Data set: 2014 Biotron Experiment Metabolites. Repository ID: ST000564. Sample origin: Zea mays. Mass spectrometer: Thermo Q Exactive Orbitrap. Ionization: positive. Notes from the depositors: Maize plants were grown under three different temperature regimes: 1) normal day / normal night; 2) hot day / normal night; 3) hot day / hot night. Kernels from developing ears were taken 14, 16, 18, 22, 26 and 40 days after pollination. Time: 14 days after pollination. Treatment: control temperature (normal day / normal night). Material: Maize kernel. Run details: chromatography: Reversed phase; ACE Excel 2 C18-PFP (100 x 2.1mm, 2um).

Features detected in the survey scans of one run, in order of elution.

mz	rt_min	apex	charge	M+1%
497.148	1.40	4.8e5	1	22
261.058	1.40	3.3e5	-	-
257.060	1.41	8.4e5	2	19
265.046	1.41	1.0e5	-	-
233.113	1.42	1.0e5	-	-
81.521	1.44	2.1e5	-	-
149.003	1.44	1.0e5	-	-
200.972	1.44	4.3e5	-	-
141.014	1.44	2.6e5	-	-
160.037	1.44	2.0e5	-	-
155.974	1.44	1.8e5	-	-
181.993	1.44	1.5e5	-	-
173.985	1.44	1.1e5	-	-
158.977	1.45	3.3e5	-	-
149.961	1.45	2.2e5	-	-
167.972	1.45	1.1e5	-	-
162.992	1.46	1.7e5	-	-
164.030	1.46	1.5e5	-	-
172.977	1.46	4.1e5	-	-
102.035	1.46	3.0e5	-	-
177.956	1.46	2.9e5	-	-
150.106	1.46	1.0e5	-	-
444.032	1.47	1.1e5	-	-
88.526	1.48	1.3e5	-	-
124.040	1.49	8.4e5	1	7
172.040	1.49	4.2e5	-	-
139.531	1.50	3.1e5	-	-
151.058	1.50	1.9e5	-	-
149.024	1.50	9.8e4	-	-
104.053	1.50	1.5e6	1	4
265.112	1.51	2.1e5	1	13
196.547	1.52	1.4e5	-	-
127.076	1.52	1.3e5	-	-
129.055	1.54	3.7e5	-	-
70.013	1.55	3.5e5	-	-
156.042	1.56	3.2e5	-	-
255.098	1.56	1.2e5	-	-
81.521	1.56	1.8e5	-	-
112.051	1.57	1.3e5	-	-
127.076	1.60	1.3e5	-	-
157.993	1.60	1.3e5	-	-
263.087	1.63	1.0e5	-	-
136.062	1.64	1.4e6	1	5
152.057	1.64	1.9e5	-	-
206.066	1.64	1.8e5	-	-
335.095	1.64	1.0e6	-	-
162.008	1.64	4.1e5	-	-
251.070	1.64	2.3e5	-	-
174.039	1.64	1.4e5	-	-
351.070	1.65	1.4e5	-	-
150.078	1.66	4.8e5	1	7
352.055	1.66	1.4e5	-	-
330.074	1.67	1.4e6	1	11
162.076	1.67	4.5e5	-	-
346.038	1.67	2.9e5	-	-
336.099	1.67	1.3e5	-	-
179.049	1.67	2.8e5	-	-
103.539	1.67	1.4e5	-	-
347.055	1.67	1.3e5	-	-
185.039	1.67	1.2e5	-	-
81.521	1.68	1.3e5	-	-
127.076	1.68	1.2e5	-	-
143.034	1.68	1.1e5	-	-
84.045	1.68	2.3e5	-	-
311.091	1.69	1.6e5	-	-
307.084	1.69	2.1e5	-	-
177.980	1.69	1.3e5	-	-
182.528	1.70	5.9e5	2	13
173.523	1.70	4.1e5	-	-
184.058	1.70	1.8e5	-	-
102.021	1.70	1.2e5	-	-
146.093	1.71	6.3e5	1	6
88.526	1.71	1.2e5	-	-
266.075	1.71	1.2e5	-	-
148.019	1.71	1.1e5	-	-
100.033	1.71	1.6e5	-	-
112.051	1.74	1.8e5	-	-
244.093	1.75	1.5e5	-	-
127.076	1.75	1.2e5	-	-
123.056	1.76	4.9e5	1	7
211.523	1.76	3.5e5	-	-
350.075	1.77	1.8e5	-	-
223.031	1.78	7.6e5	-	-
370.053	1.78	5.3e5	-	-
222.012	1.79	1.3e5	-	-
88.526	1.79	1.3e5	-	-
214.026	1.80	1.0e6	-	-
202.518	1.80	1.7e5	-	-
214.528	1.80	1.1e5	-	-
127.076	1.81	1.1e5	-	-
120.024	1.84	2.1e5	-	-
200.947	1.84	1.7e5	-	-
138.055	1.85	1.3e5	-	-
81.521	1.86	1.7e5	-	-
153.956	1.86	7.0e5	-	-
125.962	1.86	2.3e5	-	-
172.953	1.86	1.5e5	-	-
195.969	1.86	1.0e5	-	-
176.981	1.87	2.4e5	-	-
118.123	1.87	2.2e5	-	-
